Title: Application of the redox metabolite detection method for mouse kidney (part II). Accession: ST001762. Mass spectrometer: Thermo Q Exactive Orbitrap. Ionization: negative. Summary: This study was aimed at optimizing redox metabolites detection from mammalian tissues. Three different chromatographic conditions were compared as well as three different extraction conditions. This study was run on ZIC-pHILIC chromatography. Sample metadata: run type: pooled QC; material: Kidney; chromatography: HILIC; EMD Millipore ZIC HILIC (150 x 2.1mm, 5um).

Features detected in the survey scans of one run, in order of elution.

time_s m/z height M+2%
624 173.016 9.1e5 -
624 233.078 2.3e5 -
624 281.125 1.4e5 -
624 261.028 1.2e5 -
624 120.012 9.5e4 -
624 173.518 8.3e4 -
625 380.048 9.1e4 -
626 103.004 5.3e5 -
626 231.027 4.3e5 -
626 488.059 3.0e5 -
626 239.034 1.9e5 -
626 275.125 1.9e5 -
626 319.115 1.2e5 -
626 467.000 1.1e5 -
626 246.073 1.1e5 -
626 510.041 1.0e5 -
626 94.993 9.1e4 -
627 381.091 1.0e5 -
628 282.065 4.1e5 -
628 161.994 2.3e5 -
628 303.013 1.5e5 -
628 204.999 1.3e5 -
628 276.929 1.1e5 -
628 347.121 1.1e5 -
628 387.042 1.1e5 -
628 153.992 1.0e5 -
628 393.048 8.6e4 -
628 250.153 8.0e4 -
628 236.023 8.0e4 -
628 180.989 7.9e4 -
629 377.017 2.6e5 -
629 369.032 2.3e5 -
629 336.994 9.3e4 -
630 357.948 5.6e5 -
630 259.970 4.8e5 -
630 276.084 2.6e5 -
630 395.028 2.5e5 -
630 400.990 2.0e5 -
630 201.004 1.9e5 -
630 287.136 1.8e5 -
630 330.953 1.5e5 -
630 283.070 1.4e5 -
630 228.028 1.4e5 -
630 498.967 1.3e5 -
630 366.974 1.3e5 -
630 297.955 1.1e5 -
630 226.039 9.8e4 -
630 411.059 9.6e4 -
630 189.004 9.2e4 -
630 180.004 8.2e4 -
631 281.031 9.1e5 -
631 307.007 5.0e5 -
632 326.989 6.8e5 -
632 219.978 3.3e5 -
632 455.925 3.1e5 -
632 206.031 3.1e5 -
632 230.997 1.6e5 -
632 261.007 1.5e5 -
632 694.924 1.4e5 -
632 333.027 1.2e5 -
632 444.033 1.2e5 -
632 304.008 1.1e5 -
632 182.009 1.1e5 -
632 174.004 1.1e5 -
632 130.015 1.1e5 -
632 323.048 1.0e5 -
632 409.146 1.0e5 -
632 141.009 9.9e4 -
632 96.965 9.7e4 -
632 337.125 8.5e4 -
632 217.989 8.3e4 -
632 461.045 8.2e4 -
633 335.966 3.6e5 -
633 274.981 1.2e5 -
634 174.947 5.2e5 -
634 358.102 4.8e5 -
634 271.105 4.4e5 -
634 394.965 3.0e5 -
634 118.951 3.0e5 -
634 433.943 2.6e5 -
634 314.993 2.0e5 -
634 140.007 1.8e5 -
634 268.983 1.7e5 -
634 672.940 1.6e5 -
634 457.888 1.2e5 -
634 492.942 1.2e5 -
634 118.999 1.2e5 -
634 180.952 1.0e5 -
634 294.083 1.0e5 -
634 366.068 9.9e4 -
634 199.000 9.7e4 -
634 443.035 8.2e4 -
636 322.045 9.2e5 -
636 261.948 3.4e5 -
636 420.022 1.9e5 -
636 574.962 1.4e5 -
636 369.082 1.3e5 -
636 555.866 9.9e4 -
636 319.012 9.8e4 -
637 98.974 3.2e5 -
637 512.823 3.0e5 -
637 298.024 2.6e5 -
637 196.951 2.5e5 -
637 390.901 2.5e5 -
637 198.918 2.2e5 -
637 152.927 2.2e5 -
637 230.991 2.1e5 -
637 531.919 2.1e5 -
637 210.017 1.9e5 -
637 136.962 1.9e5 -
637 158.925 1.8e5 -
637 178.884 1.7e5 -
637 198.017 1.5e5 -
637 291.012 1.4e5 -
637 197.895 1.3e5 -
637 410.037 1.3e5 -
637 553.903 1.2e5 -
637 651.880 1.1e5 -
637 238.977 1.1e5 -
637 275.021 1.1e5 -
637 303.094 1.0e5 -
637 232.902 9.5e4 -
637 178.940 9.1e4 -
637 400.042 8.2e4 -
639 412.882 8.1e5 -
639 312.060 7.9e5 -
639 254.913 7.5e5 -
639 334.880 5.6e5 -
639 333.121 3.9e5 -
639 336.062 2.8e5 -
639 414.846 2.7e5 -
639 168.991 2.7e5 -
639 236.902 2.0e5 -
639 168.007 2.0e5 -
639 280.013 1.9e5 -
639 404.061 1.7e5 -
639 345.058 1.6e5 -
639 359.015 1.5e5 -
639 270.986 1.4e5 -
639 431.097 1.1e5 -
639 269.091 1.1e5 -
639 273.073 1.1e5 -
639 174.017 1.0e5 -
639 534.804 1.0e5 -
639 91.040 8.4e4 -
639 330.880 8.1e4 -
639 352.890 7.9e4 -
641 261.038 4.0e5 -
641 312.977 2.9e5 -
641 434.864 1.9e5 -
641 532.842 1.4e5 -
641 145.123 1.1e5 -
641 510.860 1.1e5 -
641 311.981 8.9e4 -
641 475.030 8.3e4 -
642 304.982 1.2e5 -
643 393.010 8.2e5 -
643 216.928 7.7e5 -
643 328.937 5.5e5 -
643 135.024 4.7e5 -
643 442.052 4.3e5 -
643 346.948 4.0e5 -
643 348.026 3.4e5 -
643 424.041 3.1e5 -
643 274.141 3.0e5 -
643 304.991 2.9e5 -
643 467.045 2.7e5 -
643 406.032 2.7e5 -
643 426.914 1.9e5 -
643 336.887 1.9e5 -
643 473.170 1.6e5 -
643 123.999 1.5e5 -
643 390.955 1.5e5 -
643 601.139 1.4e5 -
643 438.982 1.4e5 -
643 306.083 1.3e5 -
643 314.064 1.3e5 -
643 424.055 1.3e5 -
643 331.162 1.2e5 -
643 154.982 1.2e5 -
643 479.948 1.0e5 -
643 334.063 9.1e4 -
643 437.034 8.6e4 -
643 412.870 8.2e4 -
645 386.097 1.4e5 -
645 396.992 9.6e4 -
645 364.065 8.9e4 -
645 422.984 8.8e4 -
645 470.563 8.3e4 -
645 313.373 8.3e4 -
647 217.119 5.0e5 -
647 503.162 4.1e5 -
647 394.965 3.9e5 -
647 221.060 2.8e5 -
647 559.179 2.5e5 -
647 392.016 2.4e5 -
647 135.021 2.3e5 -
647 320.075 1.5e5 -
647 424.951 1.5e5 -
647 247.130 1.4e5 -
647 227.071 1.3e5 -
647 381.214 1.3e5 -
647 135.012 1.3e5 -
647 544.910 1.3e5 -
647 446.932 1.2e5 -
647 394.016 1.1e5 -
647 440.915 1.1e5 -
647 244.059 1.0e5 -
647 332.062 9.8e4 -
647 399.042 9.5e4 -
647 606.075 9.3e4 -
647 350.041 8.6e4 -
647 422.976 8.5e4 -
647 424.937 8.3e4 -
649 326.973 9.0e5 -
650 135.024 9.4e5 -
650 88.988 6.3e5 -
650 207.004 3.3e5 -
650 72.993 2.9e5 -
650 89.006 2.7e5 -
650 387.010 2.0e5 -
650 317.183 2.0e5 -
650 135.040 1.7e5 -
650 245.125 1.5e5 -
650 285.019 1.4e5 -
650 135.071 1.3e5 -
650 379.032 1.3e5 -
650 578.960 1.1e5 -
650 105.757 1.0e5 -
650 385.026 1.0e5 -
650 113.061 9.9e4 -
650 463.097 9.6e4 -
650 307.941 9.4e4 -
650 307.048 8.9e4 -
650 353.053 8.5e4 -
650 309.992 8.4e4 -
651 497.055 2.7e5 -
651 535.037 2.3e5 -
652 437.019 6.2e5 -
652 201.038 6.1e5 -
652 299.015 5.7e5 -
652 263.475 4.1e5 -
652 394.068 3.9e5 -
652 125.024 2.9e5 -
652 555.108 2.9e5 -
652 423.052 2.6e5 -
652 128.997 2.5e5 -
652 263.038 2.1e5 -
652 459.000 1.8e5 -
652 225.061 1.2e5 -
652 409.100 1.2e5 -
652 193.055 1.2e5 -
652 283.030 1.1e5 -
652 343.993 1.0e5 -
653 456.993 3.8e5 -
653 303.131 3.3e5 -
653 361.009 2.9e5 -
654 359.120 4.3e5 -
654 224.033 3.1e5 -
654 179.047 3.1e5 -
654 348.956 2.6e5 -
654 235.013 2.2e5 -
654 133.087 2.1e5 -
654 319.044 2.0e5 -
654 279.566 1.9e5 -
654 298.060 1.9e5 -
654 313.080 1.4e5 -
654 277.050 1.3e5 -
654 306.113 1.2e5 -
654 182.997 1.2e5 -
654 185.155 1.1e5 -
654 185.118 1.0e5 -
654 423.060 9.8e4 -
654 149.097 9.5e4 -
654 404.015 9.2e4 -
654 228.205 8.7e4 -
654 595.140 8.2e4 -
654 352.041 8.0e4 -
654 223.028 7.9e4 -
655 423.045 1.2e5 -
656 135.025 7.8e5 -
656 505.988 7.4e5 3
656 157.012 4.4e5 -
656 527.957 3.9e5 -
656 560.141 3.7e5 -
656 135.039 1.9e5 -
656 365.084 1.9e5 -
656 363.068 1.7e5 -
656 169.087 1.5e5 -
656 253.086 1.3e5 -
656 91.040 1.2e5 -
656 112.988 1.0e5 -
656 229.959 1.0e5 -
656 342.938 9.1e4 -
656 398.132 8.6e4 -
656 556.112 8.5e4 -
656 244.961 8.5e4 -
657 368.008 1.3e5 -
658 282.020 9.2e5 -
658 402.995 4.1e5 -
658 317.147 4.0e5 -
658 366.107 3.5e5 -
658 310.988 3.1e5 -
658 176.020 3.0e5 -
658 289.140 1.7e5 -
658 396.067 1.6e5 -
658 272.000 1.6e5 -
658 392.028 1.5e5 -
658 273.145 1.1e5 -
658 146.025 9.1e4 -
658 480.983 8.2e4 -
658 249.170 8.2e4 -
659 351.038 2.4e5 -
659 652.048 2.0e5 -
659 587.031 1.9e5 -
659 685.010 1.1e5 -
660 306.940 5.2e5 -
660 325.519 2.9e5 -
660 240.547 2.4e5 -
660 104.035 1.8e5 -
660 251.103 1.7e5 -
660 391.032 1.1e5 -
660 439.019 1.0e5 -
660 254.989 9.8e4 -
660 135.045 9.7e4 -
660 279.052 9.5e4 -
660 118.041 9.5e4 -
660 241.030 9.4e4 -
660 155.108 9.1e4 -
660 112.999 9.1e4 -
660 110.025 8.9e4 -
660 223.134 8.2e4 -
660 123.009 8.0e4 -
663 207.114 9.5e4 -
663 353.009 9.2e4 -
663 274.104 8.8e4 -
663 103.040 7.9e4 -
665 135.025 3.6e5 -
665 570.073 3.0e5 -
665 200.174 1.1e5 -
665 206.989 9.5e4 -
665 189.052 8.2e4 -
665 394.013 8.0e4 -
666 482.010 1.4e5 -
666 592.055 1.0e5 -
667 177.546 4.3e5 -
667 230.997 2.7e5 -
667 481.167 1.3e5 -
667 239.003 9.0e4 -
667 484.097 8.2e4 -
669 180.522 8.9e5 -
669 454.076 3.8e5 -
669 384.033 3.8e5 -
669 378.081 3.1e5 -
669 460.028 2.9e5 -
669 289.115 2.5e5 -
669 536.068 2.1e5 -
669 725.112 1.2e5 -
669 180.066 1.1e5 -
669 282.084 1.0e5 -
669 403.148 9.8e4 -
669 179.020 8.9e4 -
669 840.050 8.7e4 -
669 719.160 8.2e4 -
670 394.965 3.1e5 -
671 465.150 2.2e5 -
671 332.110 1.6e5 -
671 459.198 9.8e4 -
671 307.151 9.5e4 -
672 310.114 2.2e5 -
673 115.076 6.8e5 -
673 118.998 6.7e5 -
673 620.022 1.5e5 -
673 182.964 1.4e5 -
673 241.012 1.4e5 -
673 170.028 9.1e4 -
673 349.054 8.6e4 -
675 135.025 2.0e5 -
675 764.055 8.7e4 -
677 465.028 2.3e5 12
678 447.063 3.8e5 8
678 318.094 2.9e5 -
678 394.965 2.1e5 -
678 304.061 1.8e5 -
678 528.180 1.7e5 -
678 306.076 1.7e5 -
678 294.029 1.6e5 -
678 299.065 1.3e5 -
678 103.999 1.1e5 -
678 185.082 9.3e4 -
678 74.994 9.0e4 -
678 197.976 9.0e4 -
680 203.104 3.6e5 -
680 481.000 3.5e5 -
680 137.040 2.4e5 -
680 523.057 1.7e5 15
680 158.127 1.5e5 -
680 206.031 1.0e5 -
680 373.065 8.9e4 -
680 168.521 8.1e4 -
